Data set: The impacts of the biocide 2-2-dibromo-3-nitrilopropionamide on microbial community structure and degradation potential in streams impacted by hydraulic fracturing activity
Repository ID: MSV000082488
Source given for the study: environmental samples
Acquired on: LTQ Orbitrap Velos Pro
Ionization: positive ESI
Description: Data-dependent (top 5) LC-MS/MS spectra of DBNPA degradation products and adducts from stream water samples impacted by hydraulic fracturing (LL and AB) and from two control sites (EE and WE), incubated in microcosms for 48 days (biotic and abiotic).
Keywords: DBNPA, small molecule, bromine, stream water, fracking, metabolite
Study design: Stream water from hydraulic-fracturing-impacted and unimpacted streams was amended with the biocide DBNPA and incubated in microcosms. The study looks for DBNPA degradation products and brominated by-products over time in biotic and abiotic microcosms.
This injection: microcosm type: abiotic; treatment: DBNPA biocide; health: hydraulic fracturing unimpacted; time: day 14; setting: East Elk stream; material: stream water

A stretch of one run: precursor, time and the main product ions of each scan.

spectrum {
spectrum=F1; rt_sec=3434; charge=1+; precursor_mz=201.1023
#1 108.0444(44)
#2 171.0917(2)
#3 172.0997(2)
#4 173.0346(2)
#5 184.0758(4)
#6 187.0279(2)
#7 201.1023(100)
}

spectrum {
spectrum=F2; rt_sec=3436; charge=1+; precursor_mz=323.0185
#1 251.0340(11)
#2 295.0239(14)
#3 304.0242(34)
#4 305.0277(5)
#5 323.0187(100)
}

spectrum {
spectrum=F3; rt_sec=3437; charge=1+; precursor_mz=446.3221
#1 337.2088(4)
#2 347.8494(100)
#3 354.2408(4)
#4 365.8607(10)
#5 383.0885(5)
#6 401.0780(3)
#7 401.7695(12)
#8 402.9559(3)
#9 419.7821(4)
#10 424.3172(4)
#11 427.3251(5)
#12 428.0403(17)
#13 428.3281(9)
#14 429.0037(9)
#15 429.0704(18)
#16 437.8228(13)
#17 441.3440(4)
}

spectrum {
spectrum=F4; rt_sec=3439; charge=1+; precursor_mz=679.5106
#1 209.1665(1)
#2 210.1505(1)
#3 326.2827(2)
#4 336.2307(4)
#5 337.2148(1)
#6 435.3365(8)
#7 436.3204(3)
#8 452.3632(6)
#9 453.3464(2)
#10 561.4165(1)
#11 562.4002(4)
#12 563.4043(1)
#13 569.4792(1)
#14 643.4958(3)
#15 644.4997(1)
#16 661.5067(26)
#17 662.5101(10)
#18 663.5137(1)
#19 679.5159(100)
}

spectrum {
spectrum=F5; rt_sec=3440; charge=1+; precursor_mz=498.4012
#1 298.0455(4)
#2 337.2141(4)
#3 354.2409(5)
#4 371.3040(4)
#5 391.7451(3)
#6 405.0816(8)
#7 452.0332(4)
#8 453.3459(10)
#9 470.0429(12)
#10 470.3731(3)
#11 480.0777(5)
#12 480.1293(100)
#13 480.3564(6)
#14 480.7296(3)
#15 481.1039(5)
#16 481.3404(27)
}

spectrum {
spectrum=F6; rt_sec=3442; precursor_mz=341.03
#1 210.1489(28)
#2 227.1754(20)
#3 228.1594(6)
#4 267.7225(3)
#5 276.7276(100)
#6 277.2293(30)
#7 331.2540(63)
#8 331.7556(20)
}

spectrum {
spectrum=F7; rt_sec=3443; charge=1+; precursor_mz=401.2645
#1 210.1489(5)
#2 227.1755(3)
#3 228.1594(4)
#4 242.1751(8)
#5 337.2121(40)
#6 369.2381(100)
#7 383.2539(6)
#8 401.2646(12)
}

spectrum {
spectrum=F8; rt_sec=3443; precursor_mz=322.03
#1 251.0338(7)
#2 295.0237(9)
#3 303.0402(4)
#4 304.0240(100)
#5 322.0346(11)
}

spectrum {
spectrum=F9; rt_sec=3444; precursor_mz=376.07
#1 323.0184(16)
#2 341.0291(100)
#3 347.0660(4)
#4 359.0397(62)
}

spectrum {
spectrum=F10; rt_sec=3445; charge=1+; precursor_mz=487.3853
#1 151.9189(6)
#2 155.1163(5)
#3 189.8506(6)
#4 226.8658(5)
#5 238.7759(6)
#6 321.2437(6)
#7 337.2123(15)
#8 338.2156(35)
#9 339.2183(14)
#10 345.7824(5)
#11 349.9049(7)
#12 350.0662(10)
#13 355.2244(19)
#14 356.2264(48)
#15 369.0811(7)
#16 442.1137(18)
#17 442.8562(6)
#18 451.3005(8)
#19 452.0792(7)
#20 459.1006(15)
#21 460.0985(6)
#22 469.0709(22)
#23 469.1037(26)
#24 469.1911(7)
#25 469.3093(100)
#26 469.7712(7)
#27 470.0867(35)
#28 470.3121(41)
}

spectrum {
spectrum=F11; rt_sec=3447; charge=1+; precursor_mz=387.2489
#1 210.1490(3)
#2 227.1755(4)
#3 228.1595(4)
#4 242.1751(3)
#5 337.2122(44)
#6 355.2228(33)
#7 369.0802(6)
#8 369.2382(100)
#9 387.2488(11)
}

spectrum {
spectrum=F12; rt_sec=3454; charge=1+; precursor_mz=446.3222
#1 194.0212(10)
#2 224.1275(8)
#3 255.1700(16)
#4 273.1819(7)
#5 331.9527(22)
#6 348.8491(8)
#7 349.8523(9)
#8 374.9618(9)
#9 384.0725(14)
#10 401.7688(38)
#11 402.0817(16)
#12 402.7768(8)
#13 402.9543(9)
#14 403.9376(22)
#15 412.0458(6)
#16 419.7811(13)
#17 421.9487(13)
#18 428.3276(13)
#19 429.0080(11)
#20 429.0715(100)
#21 429.1170(7)
#22 429.2236(34)
#23 429.2864(37)
#24 429.9409(9)
#25 430.0607(14)
#26 431.0852(9)
#27 437.8239(19)
#28 439.1752(21)
}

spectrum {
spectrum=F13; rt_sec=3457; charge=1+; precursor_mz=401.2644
#1 337.2121(6)
#2 338.2157(21)
#3 369.2385(27)
#4 370.2417(100)
#5 384.2576(5)
}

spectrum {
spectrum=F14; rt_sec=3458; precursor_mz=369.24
#1 210.1490(12)
#2 227.1755(4)
#3 228.1595(5)
#4 242.1751(7)
#5 337.2121(100)
#6 350.0660(35)
#7 351.0692(78)
}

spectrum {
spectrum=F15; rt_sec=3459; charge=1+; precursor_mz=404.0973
#1 145.8983(3)
#2 338.2149(4)
#3 339.2188(11)
#4 340.2216(13)
#5 348.0501(5)
#6 360.0494(14)
#7 370.2415(21)
#8 371.2447(72)
#9 372.2467(100)
#10 376.0455(9)
#11 385.2591(5)
#12 386.0275(5)
#13 386.0667(36)
#14 386.2608(4)
#15 394.6938(7)
#16 394.7862(16)
#17 395.1962(6)
#18 395.2779(36)
}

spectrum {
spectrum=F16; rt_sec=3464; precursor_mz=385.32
#1 175.0027(4)
#2 234.1778(4)
#3 298.1760(5)
#4 334.7276(13)
#5 335.2289(4)
#6 350.0663(5)
#7 353.2072(9)
#8 362.7698(4)
#9 367.0924(11)
#10 367.2222(3)
#11 367.2576(4)
#12 368.0766(100)
#13 375.7598(5)
}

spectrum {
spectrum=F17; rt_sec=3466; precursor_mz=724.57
#1 239.2168(3)
#2 322.0243(3)
#3 481.3434(4)
#4 505.1057(13)
#5 506.1089(33)
#6 520.1539(3)
#7 523.1157(40)
#8 524.1191(100)
#9 594.8383(3)
#10 609.4155(3)
#11 616.1732(6)
#12 661.6940(4)
#13 669.1567(3)
#14 670.0616(4)
#15 671.0622(4)
#16 678.5098(5)
#17 679.4115(5)
#18 706.2029(7)
#19 706.4531(6)
#20 707.5085(5)
#21 710.2346(3)
}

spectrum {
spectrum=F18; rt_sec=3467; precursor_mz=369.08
#1 322.0349(5)
#2 337.2125(11)
#3 350.0660(100)
#4 351.0694(7)
#5 369.0800(23)
}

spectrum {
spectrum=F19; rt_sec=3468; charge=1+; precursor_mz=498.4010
#1 244.2019(5)
#2 255.1704(10)
#3 272.1959(6)
#4 337.2121(38)
#5 354.2394(26)
#6 355.2227(20)
#7 372.2485(7)
#8 382.2336(35)
#9 391.7430(10)
#10 409.9736(6)
#11 445.2805(10)
#12 453.3076(5)
#13 454.2936(7)
#14 455.3231(5)
#15 463.2914(19)
#16 471.0437(6)
#17 471.3542(6)
#18 480.9881(5)
#19 481.1280(34)
#20 481.2589(6)
#21 481.3021(100)
#22 481.3377(82)
#23 481.7343(9)
#24 482.0617(31)
#25 482.1030(6)
#26 482.2858(13)
#27 482.3149(5)
#28 482.3438(19)
}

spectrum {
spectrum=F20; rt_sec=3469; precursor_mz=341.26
#1 210.1490(43)
#2 211.1523(6)
#3 227.1756(30)
#4 228.1595(8)
#5 267.7228(5)
#6 276.7278(100)
#7 277.2294(48)
#8 331.2542(51)
#9 331.7558(37)
#10 332.2576(4)
#11 341.2625(15)
}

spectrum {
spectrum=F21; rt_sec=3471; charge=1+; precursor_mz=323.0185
#1 251.0340(10)
#2 295.0239(13)
#3 304.0242(34)
#4 305.0277(5)
#5 323.0186(100)
}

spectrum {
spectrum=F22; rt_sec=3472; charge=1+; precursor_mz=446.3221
#1 347.8495(100)
#2 365.8596(7)
#3 383.0876(5)
#4 401.1747(4)
#5 401.7690(17)
#6 428.0430(7)
#7 429.0020(8)
#8 429.0711(15)
#9 430.0904(4)
#10 437.8217(4)
}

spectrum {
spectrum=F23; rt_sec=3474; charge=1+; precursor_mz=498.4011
#1 125.8400(3)
#2 136.0271(3)
#3 206.1791(4)
#4 223.8494(3)
#5 244.2019(5)
#6 250.0137(3)
#7 271.9485(3)
#8 297.0805(3)
#9 337.2137(11)
#10 354.2385(7)
#11 362.3988(3)
#12 368.0711(3)
#13 369.2361(6)
#14 371.3046(6)
#15 405.0792(7)
#16 444.0447(3)
#17 452.0333(7)
#18 453.1438(3)
#19 453.3456(31)
#20 454.3140(5)
#21 470.0432(24)
#22 480.0770(5)
#23 480.1290(100)
#24 480.3574(12)
#25 480.7287(4)
#26 481.1035(6)
#27 481.3400(43)
}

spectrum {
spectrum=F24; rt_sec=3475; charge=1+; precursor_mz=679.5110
#1 209.1663(1)
#2 326.2823(2)
#3 336.2303(4)
#4 337.2143(1)
#5 435.3360(9)
#6 436.3199(3)
#7 452.3626(6)
#8 453.3458(2)
#9 562.3995(4)
#10 563.4038(1)
#11 569.4786(2)
#12 643.4952(3)
#13 644.4991(1)
#14 661.5059(33)
#15 662.5094(12)
#16 663.5135(2)
#17 679.5152(100)
}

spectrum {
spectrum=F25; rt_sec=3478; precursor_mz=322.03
#1 251.0338(6)
#2 295.0237(8)
#3 303.0399(3)
#4 304.0240(100)
#5 322.0346(11)
}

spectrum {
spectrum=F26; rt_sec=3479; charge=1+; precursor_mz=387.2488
#1 210.1490(4)
#2 227.1755(4)
#3 228.1595(4)
#4 242.1751(4)
#5 337.2122(45)
#6 355.2229(32)
#7 369.0802(6)
#8 369.2382(100)
#9 387.2488(13)
}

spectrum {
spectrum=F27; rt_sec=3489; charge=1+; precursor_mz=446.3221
#1 331.9529(26)
#2 348.8503(7)
#3 349.8548(5)
#4 374.9590(5)
#5 384.0721(21)
#6 386.0874(8)
#7 401.7690(34)
#8 402.0793(7)
#9 402.9530(9)
#10 403.9385(16)
#11 404.2836(7)
#12 412.0261(6)
#13 419.7785(12)
#14 421.9492(8)
#15 429.0032(19)
#16 429.0716(100)
#17 429.1062(9)
#18 429.2193(6)
#19 429.2852(34)
#20 429.9395(6)
#21 430.0034(7)
#22 430.0613(10)
#23 430.0713(10)
#24 431.0872(11)
#25 437.3317(6)
#26 437.8230(24)
#27 438.2968(9)
#28 438.3257(17)
}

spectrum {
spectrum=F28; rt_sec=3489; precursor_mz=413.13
#1 340.7508(4)
#2 368.0765(100)
#3 377.1131(4)
#4 395.0663(12)
#5 395.1241(23)
#6 395.2778(11)
#7 403.7912(5)
#8 404.2827(33)
#9 404.7849(3)
}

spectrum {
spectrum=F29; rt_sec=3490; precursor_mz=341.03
#1 210.1490(31)
#2 227.1756(21)
#3 228.1595(6)
#4 267.7227(3)
#5 276.7278(100)
#6 277.2296(27)
#7 331.2542(62)
#8 331.7559(20)
}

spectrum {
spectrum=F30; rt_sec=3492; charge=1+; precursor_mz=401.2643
#1 337.2121(5)
#2 338.2157(20)
#3 369.2385(23)
#4 370.2417(100)
#5 384.2577(5)
}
